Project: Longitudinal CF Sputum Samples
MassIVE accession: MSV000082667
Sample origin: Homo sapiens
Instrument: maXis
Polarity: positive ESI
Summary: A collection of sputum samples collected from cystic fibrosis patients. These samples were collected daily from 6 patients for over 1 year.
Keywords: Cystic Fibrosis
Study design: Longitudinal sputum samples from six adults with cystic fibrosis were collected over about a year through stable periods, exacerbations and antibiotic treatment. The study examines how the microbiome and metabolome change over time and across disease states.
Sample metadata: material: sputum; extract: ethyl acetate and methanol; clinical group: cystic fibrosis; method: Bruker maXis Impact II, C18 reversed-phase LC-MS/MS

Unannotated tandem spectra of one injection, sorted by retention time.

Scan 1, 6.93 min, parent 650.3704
100.059 49
120.959 57
142.939 135
177.085 47
192.955 50
255.126 46
283.115 54
319.172 68
339.155 999
340.156 217
341.158 152
349.221 59
474.214 44
524.288 58
550.382 43
636.884 46

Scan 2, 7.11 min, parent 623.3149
97.116 60
129.052 80
164.081 70
173.034 64
176.993 203
195.007 58
265.009 473
272.889 57
279.158 53
283.018 933
301.015 87
308.090 69
321.167 56
337.269 77
341.302 606
342.308 248
354.948 53
357.057 55
365.144 248
366.137 116
381.194 62
381.291 141
385.185 55
393.991 91
407.240 77
413.966 94
435.230 67
439.752 77
443.250 687
444.250 134
461.258 81
462.263 98
540.005 66
558.024 197
605.319 70
623.321 999

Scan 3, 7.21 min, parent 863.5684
133.106 47
159.098 56
164.117 45
204.090 53
205.188 47
207.170 65
209.074 58
217.196 74
267.269 94
284.027 43
341.302 59
410.190 47
411.194 61
421.964 52
440.245 53
483.396 53
495.240 45
535.635 50
600.500 64
601.511 171
602.531 124
603.533 999
604.534 223
605.547 276
606.547 45
624.722 50
625.350 55
633.351 50
650.195 65
650.611 65
706.494 49
731.375 43
742.415 64
810.888 50
859.535 79
861.578 52

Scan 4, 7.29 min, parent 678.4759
89.063 84
123.054 64
133.086 85
133.106 74
147.082 203
167.104 93
175.106 99
184.072 999
185.076 166
196.111 108
203.174 65
211.135 73
221.131 92
237.103 69
247.200 85
253.140 85
267.258 92
273.221 70
283.141 64
291.226 191
295.155 73
295.298 75
312.353 79
313.274 95
335.265 87
371.236 71
380.241 167
381.241 67
403.277 73
447.194 91
465.158 108
474.138 87
495.262 161
526.854 66
551.326 161
669.426 64

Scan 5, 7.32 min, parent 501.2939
341.305 109
443.258 114
461.263 999
462.266 48
495.232 46

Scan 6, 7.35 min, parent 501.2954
95.091 50
105.095 59
159.112 41
180.103 64
181.073 66
194.995 52
231.171 57
273.225 64
281.043 40
291.162 59
310.174 44
341.304 262
349.193 55
363.281 52
381.297 73
394.276 42
443.255 93
444.246 61
444.652 47
461.261 999
461.534 62
480.474 61
490.480 68
496.245 57
499.272 42

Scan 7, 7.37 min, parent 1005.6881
482.324 55
524.371 999
524.430 46
525.374 358
526.372 52
546.351 103
547.360 61
707.926 45

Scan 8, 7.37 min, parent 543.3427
86.101 73
104.109 426
487.277 999
488.282 83
506.358 73
514.305 71
524.377 58
543.335 58

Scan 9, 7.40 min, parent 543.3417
86.099 62
104.109 66
137.057 54
154.091 57
177.031 87
181.125 51
195.108 51
196.072 64
213.073 55
218.191 53
225.115 111
233.132 70
253.139 110
260.980 50
274.221 80
305.088 55
319.240 102
321.206 48
335.247 59
339.279 63
354.911 82
403.230 51
415.236 73
433.473 54
480.987 57
486.340 96
487.283 999
488.277 253
499.258 52
506.354 48
507.409 58
522.522 117
524.371 104
525.400 87
541.252 75

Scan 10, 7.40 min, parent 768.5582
104.106 46
125.005 40
146.984 53
179.981 49
184.073 999
195.010 48
211.037 40
215.149 57
337.277 41
339.286 41
361.267 104
375.177 42
383.138 44
524.393 41
577.507 77
579.542 66
585.523 49
627.533 276
629.551 50
630.540 41
631.546 41
686.316 44
709.506 93
739.048 43
745.030 42

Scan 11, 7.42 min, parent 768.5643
164.007 72
184.075 999
186.076 59
195.003 55
204.086 53
341.301 98
389.305 93
462.180 42
605.554 104
627.525 139
628.522 45
629.552 84
633.852 46
709.512 124
725.520 44
768.557 41

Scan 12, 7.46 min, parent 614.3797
103.047 83
104.115 85
126.058 167
137.057 58
138.056 614
139.068 65
144.103 72
151.116 62
168.067 458
169.066 108
184.072 67
186.076 273
204.086 433
264.269 999
265.272 316
266.282 133
273.073 63
282.275 152
291.154 66
311.125 105
335.261 94
337.099 59
357.200 66
366.140 236
367.165 61
481.234 61
482.349 64
487.330 59
490.519 75
496.177 57
502.498 182
505.506 94
520.507 603
521.523 167
571.276 67
583.027 67
